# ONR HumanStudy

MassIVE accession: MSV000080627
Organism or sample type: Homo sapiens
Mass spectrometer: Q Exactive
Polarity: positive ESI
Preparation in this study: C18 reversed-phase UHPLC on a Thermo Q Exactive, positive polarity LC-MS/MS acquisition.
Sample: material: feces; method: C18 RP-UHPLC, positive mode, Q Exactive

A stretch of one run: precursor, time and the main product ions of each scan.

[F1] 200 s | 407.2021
257.044:1000
125.098:950
109.066:949
99.044:891
123.080:772
95.085:715
107.085:690
251.125:662
389.192:644
95.049:606
97.065:601
59.050:589
135.082:573
127.077:569
81.070:554
149.096:520
121.103:509
93.070:504

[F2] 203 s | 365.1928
365.192:1000
99.044:139
165.091:101
95.085:93
107.085:86
93.070:84
123.080:81
125.096:80
81.071:77
183.102:74
109.065:72
347.184:66
121.101:63
95.049:62
149.098:61
111.080:61
135.081:61
137.098:61

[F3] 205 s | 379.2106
379.215:1000
321.167:153
125.096:144
99.044:133
95.085:126
263.125:120
81.070:106
135.080:102
123.080:99
153.093:98
93.070:97
107.085:92
109.065:86
95.049:81
133.101:80
85.065:76
149.096:75
109.101:73

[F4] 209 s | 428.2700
125.096:1000
99.044:959
127.075:818
149.096:712
209.117:631
167.107:619
107.085:614
93.070:538
109.065:525
377.232:520
183.102:484
121.101:478
123.080:477
85.065:462
153.091:432
83.049:424
95.085:415
71.049:397

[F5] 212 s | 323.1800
99.044:1000
135.080:901
95.085:814
123.080:751
109.065:711
93.070:706
95.049:692
125.096:690
99.080:686
107.085:677
289.184:664
305.178:606
97.065:553
111.080:550
119.086:536
137.096:532
81.070:528
71.049:524

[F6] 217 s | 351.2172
351.220:1000
99.044:500
209.117:424
125.096:328
183.102:277
333.205:244
109.065:202
293.173:191
189.127:188
135.080:184
123.080:182
107.085:178
95.085:172
93.070:165
167.107:161
149.098:161
125.060:148
119.086:143

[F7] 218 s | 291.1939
85.065:1000
149.096:884
81.070:844
119.086:770
95.085:749
107.085:715
123.080:676
99.044:670
205.122:646
99.080:592
93.070:581
109.101:567
163.114:557
105.070:544
251.106:537
275.199:531
145.101:523
109.065:520

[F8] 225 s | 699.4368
369.194:1000
387.205:359
370.197:208
269.105:149
351.183:136
333.173:81
388.208:74
229.078:70
353.230:55
287.117:45
699.440:41
247.085:34
371.206:26
410.227:21
352.194:21
251.099:20

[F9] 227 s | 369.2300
369.231:1000
209.117:361
125.096:359
99.044:293
95.085:284
109.101:261
107.085:253
93.070:241
81.070:240
101.060:234
139.112:227
353.195:212
97.101:206
123.080:205
189.112:203
119.085:179
277.215:175
67.054:168

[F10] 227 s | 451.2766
451.273:1000
235.094:128
125.096:94
107.085:82
99.044:82
95.085:74
309.166:70
251.125:70
93.070:69
121.101:63
433.260:60
81.070:59
183.102:58
109.065:57
123.042:56
109.101:56
165.091:56
163.111:56

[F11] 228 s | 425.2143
99.044:1000
95.085:967
59.049:922
123.080:912
125.096:905
181.084:857
209.119:745
107.085:732
109.065:713
95.049:691
93.070:679
81.070:673
137.097:636
165.091:619
111.082:616
153.091:563
119.087:556
71.049:542

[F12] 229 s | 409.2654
409.264:1000
125.096:606
107.085:517
99.044:449
257.044:436
123.080:424
95.085:359
109.066:356
71.049:341
93.070:307
81.070:304
165.093:280
85.065:276
223.136:269
205.123:267
95.049:264
119.086:263
149.096:261

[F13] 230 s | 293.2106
293.215:1000
95.085:959
275.204:896
81.070:738
93.070:726
151.112:693
107.085:679
149.096:636
99.080:572
123.080:567
119.086:557
125.096:553
67.054:547
133.101:533
147.117:530
109.101:523
137.096:491
71.086:489

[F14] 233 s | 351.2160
351.220:1000
95.085:236
107.085:139
93.070:127
113.096:123
99.044:122
121.103:101
123.080:98
81.070:96
119.086:95
125.096:88
133.101:87
209.117:87
67.054:79
99.080:78
105.070:77
109.066:77
111.080:70

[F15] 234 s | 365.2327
365.236:1000
273.184:609
99.044:541
119.086:467
95.085:434
145.101:420
147.080:411
93.070:408
107.085:406
81.071:391
125.096:388
109.065:369
131.085:321
105.071:318
123.080:316
135.080:313
163.111:306
161.096:299

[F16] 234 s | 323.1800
107.085:1000
125.096:956
95.085:898
123.080:798
135.080:770
109.065:735
153.091:717
289.184:697
99.080:660
107.049:648
99.044:644
149.096:617
95.050:574
119.085:566
97.065:562
109.101:551
287.168:547
71.049:536

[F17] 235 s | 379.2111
379.215:1000
125.096:307
123.042:285
107.085:267
127.112:247
153.091:233
95.085:222
99.080:218
109.065:211
141.091:205
81.070:203
151.112:201
133.101:195
111.081:191
93.070:191
99.044:188
209.117:186
123.080:182

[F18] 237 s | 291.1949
291.199:1000
95.085:974
107.085:851
123.080:848
149.096:818
163.111:760
93.070:748
275.204:701
95.049:698
273.184:655
81.070:625
145.101:598
111.080:572
119.085:571
147.117:568
99.044:561
109.102:551
135.080:545

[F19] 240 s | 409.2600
409.263:1000
99.044:270
125.096:254
123.080:176
257.044:170
107.085:168
95.085:167
81.070:160
93.070:151
109.101:150
229.074:145
155.107:133
369.195:128
119.086:127
127.112:127
121.101:127
109.065:126
137.096:123

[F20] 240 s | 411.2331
411.235:1000
125.096:155
99.044:135
95.085:118
127.112:113
121.101:105
123.081:105
107.085:100
109.101:99
93.070:98
81.070:84
97.101:81
297.130:80
137.096:79
109.065:79
71.049:77
127.075:76
183.101:74

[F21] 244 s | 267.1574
267.156:1000
99.080:711
95.085:686
71.086:673
107.085:622
249.149:605
99.044:597
121.101:555
81.070:544
209.117:519
109.065:490
149.096:453
181.125:449
109.101:443
248.098:441
111.081:430
93.070:425
123.080:409

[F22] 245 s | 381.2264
381.231:1000
191.107:349
99.044:332
95.085:303
125.096:298
123.080:295
81.070:291
107.086:263
93.070:257
99.080:252
289.179:244
109.065:212
109.101:209
149.096:205
95.049:200
133.101:198
135.080:197
137.096:197

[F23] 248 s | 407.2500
407.248:1000
257.044:150
125.096:146
99.044:132
109.065:85
251.125:83
123.081:82
107.085:82
93.070:77
95.085:77
109.101:77
81.071:77
71.049:75
121.101:72
135.082:71
95.050:67
149.096:65
333.202:64

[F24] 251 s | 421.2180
240.232:1000
233.114:513
421.217:482
211.094:312
234.118:70
125.096:47
123.042:43
385.259:43
95.086:42
107.085:37
109.101:37
203.127:34
212.098:33
81.070:33
83.086:28
133.101:27
121.101:27
97.101:26

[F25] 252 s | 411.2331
411.234:1000
99.044:424
107.086:338
125.096:331
93.070:300
81.070:298
95.085:267
123.080:265
109.101:260
133.101:239
71.049:230
209.117:227
121.101:209
109.066:205
111.081:203
97.065:196
97.101:190
155.107:186

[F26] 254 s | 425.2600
425.257:1000
125.096:364
81.070:302
107.085:300
99.044:286
123.080:250
93.070:239
95.086:217
121.101:197
109.101:193
111.082:192
83.085:179
95.049:172
149.096:172
97.065:171
163.112:168
109.065:166
147.117:159

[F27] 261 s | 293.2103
275.199:1000
293.215:885
93.070:791
81.070:706
151.112:698
137.096:640
123.042:618
107.085:599
123.080:573
95.085:569
125.096:518
133.101:501
277.220:487
109.101:458
149.098:455
121.101:452
99.080:448
95.049:443

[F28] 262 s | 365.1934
95.085:1000
291.194:978
123.042:929
347.188:899
81.070:814
123.080:809
109.102:718
107.086:706
93.070:639
275.200:632
99.044:596
119.086:594
99.080:589
109.065:577
125.096:572
193.125:548
121.103:521
135.082:512

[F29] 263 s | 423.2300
125.096:1000
99.044:840
95.086:690
93.070:689
81.070:629
109.101:628
107.085:605
123.081:603
133.102:552
97.065:518
163.114:483
149.096:478
127.112:466
71.049:450
227.131:445
119.087:416
97.102:406
109.066:399

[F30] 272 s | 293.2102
71.086:1000
177.127:970
275.200:935
163.112:778
151.112:765
99.080:757
161.096:722
95.085:598
93.070:592
107.049:554
81.070:528
67.054:519
133.101:495
83.086:440
107.085:401
121.101:399
159.117:398
95.049:383

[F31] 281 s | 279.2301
81.070:1000
95.085:986
67.054:574
109.101:469
71.086:410
99.080:314
149.023:302
107.086:295
204.044:275
123.117:246
93.070:240
121.101:235
147.117:235
69.070:222
135.117:208
214.924:197
99.044:195
83.085:172

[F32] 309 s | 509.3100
95.085:1000
125.096:991
107.086:874
109.101:787
81.070:640
93.070:601
121.101:590
123.082:533
111.081:527
67.054:506
99.080:497
83.085:467
71.086:464
97.102:459
99.044:448
133.102:443
163.112:403
127.112:400

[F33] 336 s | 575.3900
95.085:1000
81.070:967
71.086:856
109.101:716
125.096:666
73.029:643
93.070:641
57.070:614
277.140:595
83.086:586
313.278:575
97.101:560
107.086:558
99.081:526
89.060:514
121.103:512
69.070:493
119.085:483

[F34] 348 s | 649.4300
107.087:1000
221.082:976
81.071:968
493.359:940
111.081:886
57.071:848
125.098:842
167.108:837
97.102:802
209.119:802
95.086:777
59.050:770
71.086:763
109.102:750
93.070:673
639.403:663
395.370:658
83.086:647

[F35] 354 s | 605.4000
321.170:1000
177.128:883
349.202:733
89.060:726
207.104:625
323.188:609
189.147:500
589.958:497
177.114:492
156.052:486
288.743:483
57.071:460
175.871:451
62.982:450
285.339:449
265.148:424
59.945:345

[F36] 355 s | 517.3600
261.145:1000
262.149:174
59.061:51
381.205:47
235.132:44

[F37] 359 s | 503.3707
503.371:1000
219.099:713
233.115:189
375.208:175
158.966:104
249.149:91
487.338:37
220.105:34
90.977:31
319.148:30
89.060:28
431.279:28
395.025:27
133.087:26
132.988:19
177.861:19

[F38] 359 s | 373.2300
90.977:1000
327.227:818
328.229:242
158.965:49
238.909:38
70.904:28
89.992:28

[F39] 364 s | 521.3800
521.381:1000
90.977:275
385.182:107
80.949:106
441.247:80
386.186:74
228.819:71
374.228:59
99.936:57

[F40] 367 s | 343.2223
343.222:1000
107.968:274
90.977:217
299.197:135
89.061:102
163.076:59
221.920:43
60.064:36

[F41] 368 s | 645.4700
645.470:1000
90.978:500
373.233:475
361.204:365
327.232:307
343.227:69
231.754:65
384.818:63
99.132:61
65.893:56

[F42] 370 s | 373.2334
90.977:1000
327.226:755
373.236:199
328.230:166
158.965:40
166.816:22
353.355:20

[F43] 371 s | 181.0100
116.972:1000
139.988:789
118.967:165
140.996:137
113.965:85
98.961:82
148.962:71
141.983:60
125.972:60
131.975:55
57.935:46
114.957:31
171.981:29
159.971:29
117.981:25

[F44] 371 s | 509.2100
327.226:1000
90.977:885
373.232:828
328.235:281
374.242:241
469.334:118
158.965:114
89.060:101
453.907:65
381.340:60
63.988:48

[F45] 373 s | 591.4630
307.186:1000
184.892:214
308.194:192
591.457:118
90.978:53
239.197:52

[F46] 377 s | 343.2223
343.222:1000
107.967:286
90.977:222
299.200:217
89.061:57
140.070:44
326.070:41
65.899:38
152.188:35
111.927:35

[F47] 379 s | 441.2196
90.977:1000
327.226:779
373.233:630
158.964:269
59.061:256
328.236:229
374.243:176
158.954:51
271.156:50
238.909:47
73.029:44
308.817:41
408.750:41
396.206:40
299.300:40
213.895:39
181.068:38
90.020:36

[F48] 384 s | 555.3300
497.280:1000
498.282:351
90.977:112
217.084:87
223.066:68
441.222:60
493.313:59
216.925:56
301.955:54
542.215:53
271.120:50

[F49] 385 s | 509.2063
327.226:1000
90.976:998
373.233:833
328.232:134
374.239:76
71.086:62
437.660:56
170.857:54
389.347:52
169.036:50

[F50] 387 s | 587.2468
519.261:1000
520.263:346
315.195:67
114.092:37
288.015:33
344.262:32
147.871:32
80.948:28
102.018:27

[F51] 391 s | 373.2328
90.976:1000
327.226:848
328.229:210
373.235:179
158.966:23
147.103:21

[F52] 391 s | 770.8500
226.951:1000
90.977:601
158.966:529
362.930:83
720.070:50
677.588:47
294.941:45
104.027:42
61.070:33

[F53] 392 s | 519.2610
519.261:1000
315.195:111
363.176:36
90.977:33
307.113:31
80.948:26
343.229:24
316.198:21
148.983:21
429.293:20
285.736:19
64.965:18
66.885:15

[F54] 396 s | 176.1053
135.079:1000
176.108:646
134.071:436
82.053:324
107.968:201
88.022:176
95.061:156
108.069:120
94.053:118
161.083:62
119.050:37
153.092:37
136.024:32
90.977:30
74.993:23
68.981:23
53.074:22

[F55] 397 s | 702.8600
226.951:1000
158.964:792
90.976:712
294.942:99
91.058:75
299.065:37
362.930:36
355.072:30
285.013:29
359.036:28
225.045:27
226.011:26
73.047:23
355.729:23
323.863:23
184.882:23

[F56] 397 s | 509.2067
327.226:1000
373.232:889
90.976:835
374.241:228
328.234:215
158.966:50
181.072:39

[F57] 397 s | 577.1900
373.231:1000
327.225:873
90.977:787
374.242:232
328.236:214
373.188:100
158.965:91
343.225:69
217.953:63
212.237:56
397.746:55
150.930:54
477.473:52
292.807:51
224.852:50
146.123:48
145.892:48
113.084:44

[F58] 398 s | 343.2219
343.221:1000
90.977:229
299.200:153
107.968:62
89.060:49
133.087:38
125.141:35
109.103:29

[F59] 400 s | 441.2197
327.226:1000
90.976:996
373.232:781
328.235:276
374.243:168
59.061:158
271.155:58
158.966:50
226.956:37
375.219:35
151.992:32
85.065:29
52.992:24

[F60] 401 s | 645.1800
373.232:1000
327.226:923
90.977:601
374.238:155
328.234:83
343.229:72
461.694:71
509.213:69
226.953:67
523.412:62
68.034:52

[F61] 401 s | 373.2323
90.977:1000
327.226:952
328.230:232
373.236:155
103.076:22
183.220:21
283.781:20

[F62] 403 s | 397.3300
379.313:1000
397.327:492
380.323:325
90.977:290
69.045:88
199.074:78
193.111:76
288.239:73
224.270:69
395.307:64
85.065:60
63.976:54

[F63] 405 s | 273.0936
273.094:1000
150.102:58
233.079:32
90.977:11
203.146:8
62.983:7
102.993:7
201.165:7
256.267:7
75.101:6
75.097:6

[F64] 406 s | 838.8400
226.951:1000
158.966:643
90.977:599
430.921:72
294.942:71
73.029:67
362.930:56
724.515:45
143.868:40
151.123:38
277.170:38
250.247:37
101.867:33
52.029:31
76.028:29

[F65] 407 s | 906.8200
226.951:1000
158.964:560
90.976:503
362.930:100
864.057:71
259.115:69
114.153:53
159.155:53
68.902:52

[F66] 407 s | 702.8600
226.951:1000
90.976:702
158.964:672
362.933:99
294.942:90
91.058:63
226.931:36
227.957:23

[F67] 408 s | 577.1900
373.232:1000
90.976:749
327.226:710
374.244:263
328.233:94
158.965:74
68.962:55
299.260:55
91.969:52
58.924:48

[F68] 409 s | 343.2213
343.221:1000
90.977:212
299.199:149
107.968:115
89.060:41
163.076:36
60.952:24

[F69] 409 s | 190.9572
108.904:1000
149.931:627
167.941:199
133.066:21
106.905:20

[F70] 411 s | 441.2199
90.976:1000
327.226:820
373.232:614
328.236:211
374.241:144
59.061:120
158.966:72
73.029:47
71.086:41
89.061:35
364.665:35
243.792:33

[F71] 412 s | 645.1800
373.232:1000
327.226:600
90.976:597
374.242:271
328.233:120
602.022:65
455.959:63
441.069:60
228.771:54
290.299:48
65.057:45

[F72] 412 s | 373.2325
327.226:1000
90.977:980
373.237:232
328.230:222
158.966:37
170.965:23
329.250:20

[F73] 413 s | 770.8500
226.951:1000
158.964:744
90.977:648
294.943:141
362.930:61
226.931:48
150.886:24
697.528:23
227.959:23
71.887:23
694.009:23
249.132:22
105.007:21
85.018:21
229.007:21

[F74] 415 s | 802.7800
226.951:1000
90.977:758
158.966:584
294.943:110
700.169:80
362.934:67
96.028:66
307.325:65
